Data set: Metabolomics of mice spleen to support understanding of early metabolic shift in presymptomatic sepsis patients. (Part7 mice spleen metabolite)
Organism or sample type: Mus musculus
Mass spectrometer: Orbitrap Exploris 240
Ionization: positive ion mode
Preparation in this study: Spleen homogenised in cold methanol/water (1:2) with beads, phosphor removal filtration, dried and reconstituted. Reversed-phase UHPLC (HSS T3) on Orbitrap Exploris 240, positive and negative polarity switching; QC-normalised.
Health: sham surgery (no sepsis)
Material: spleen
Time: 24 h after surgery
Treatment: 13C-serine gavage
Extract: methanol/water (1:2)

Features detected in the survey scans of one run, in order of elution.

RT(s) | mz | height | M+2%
279 | 787.243 | 3.5e5 | -
279 | 630.396 | 3.1e5 | -
279 | 595.306 | 2.9e5 | -
279 | 248.653 | 5.8e5 | -
279 | 120.065 | 4.5e5 | -
279 | 241.155 | 4.2e5 | -
279 | 144.065 | 3.5e5 | -
279 | 216.124 | 3.5e5 | -
279 | 86.060 | 3.3e5 | -
279 | 244.171 | 3.1e5 | -
280 | 506.955 | 1.8e6 | -
280 | 624.394 | 1.7e6 | -
280 | 373.256 | 1.6e6 | -
280 | 759.929 | 5.7e5 | -
280 | 697.621 | 4.0e5 | -
280 | 317.218 | 3.9e5 | -
280 | 837.145 | 3.3e5 | -
280 | 400.243 | 2.7e5 | -
281 | 697.789 | 7.8e5 | -
281 | 598.392 | 7.1e5 | -
281 | 598.535 | 5.9e5 | -
281 | 837.345 | 4.9e5 | -
281 | 598.249 | 4.5e5 | -
281 | 375.235 | 3.8e5 | -
281 | 598.679 | 3.7e5 | -
281 | 837.547 | 3.7e5 | -
281 | 299.658 | 2.2e6 | -
281 | 767.908 | 1.4e6 | -
281 | 593.173 | 1.0e6 | -
281 | 592.972 | 8.7e5 | -
281 | 740.964 | 8.6e5 | -
281 | 741.214 | 6.9e5 | -
281 | 604.378 | 6.2e5 | -
281 | 648.903 | 5.5e5 | -
281 | 592.772 | 5.0e5 | -
281 | 604.578 | 4.1e5 | -
281 | 755.470 | 3.5e5 | -
281 | 741.465 | 3.5e5 | -
281 | 648.652 | 3.4e5 | -
281 | 755.220 | 3.2e5 | -
281 | 494.312 | 3.2e5 | -
282 | 265.085 | 1.9e6 | -
282 | 344.062 | 1.6e6 | -
282 | 265.687 | 1.5e6 | -
282 | 530.366 | 1.4e6 | -
282 | 222.656 | 1.1e6 | -
282 | 335.177 | 1.0e6 | -
282 | 406.220 | 9.2e5 | -
282 | 303.166 | 7.8e5 | -
282 | 593.375 | 4.2e5 | -
282 | 203.613 | 3.8e5 | -
283 | 559.320 | 1.3e6 | -
283 | 795.447 | 1.2e6 | -
283 | 359.240 | 8.6e5 | -
283 | 371.745 | 7.0e5 | -
283 | 784.627 | 5.9e5 | -
283 | 630.845 | 4.2e5 | -
283 | 332.193 | 3.4e5 | -
283 | 607.179 | 3.3e5 | -
283 | 607.381 | 2.8e5 | -
283 | 706.365 | 1.4e6 | -
283 | 347.229 | 1.3e6 | -
283 | 706.265 | 1.1e6 | -
283 | 706.466 | 1.1e6 | -
283 | 642.242 | 1.0e6 | -
283 | 695.623 | 1.0e6 | -
283 | 706.165 | 9.0e5 | -
283 | 642.333 | 8.4e5 | -
283 | 715.024 | 6.6e5 | -
283 | 568.976 | 6.3e5 | -
283 | 642.059 | 6.1e5 | -
283 | 642.424 | 6.0e5 | -
283 | 695.823 | 5.9e5 | -
283 | 653.883 | 5.8e5 | -
283 | 784.738 | 5.6e5 | -
283 | 642.515 | 5.2e5 | -
283 | 653.701 | 4.5e5 | -
283 | 580.021 | 4.1e5 | -
283 | 579.854 | 4.0e5 | -
283 | 641.969 | 3.8e5 | -
283 | 637.749 | 3.7e5 | -
283 | 695.423 | 3.6e5 | -
283 | 735.817 | 3.0e5 | -
283 | 654.159 | 2.9e5 | -
284 | 645.643 | 1.8e6 | -
284 | 645.532 | 1.6e6 | -
284 | 245.113 | 1.6e6 | -
284 | 725.971 | 1.2e6 | -
284 | 645.421 | 1.1e6 | -
284 | 652.583 | 1.0e6 | -
284 | 642.151 | 8.6e5 | -
284 | 643.822 | 7.9e5 | -
284 | 715.135 | 7.7e5 | -
284 | 652.783 | 7.4e5 | -
284 | 719.172 | 7.3e5 | -
284 | 815.727 | 7.2e5 | -
284 | 645.978 | 7.0e5 | -
284 | 726.598 | 6.8e5 | -
284 | 676.441 | 6.2e5 | -
284 | 416.262 | 6.0e5 | -
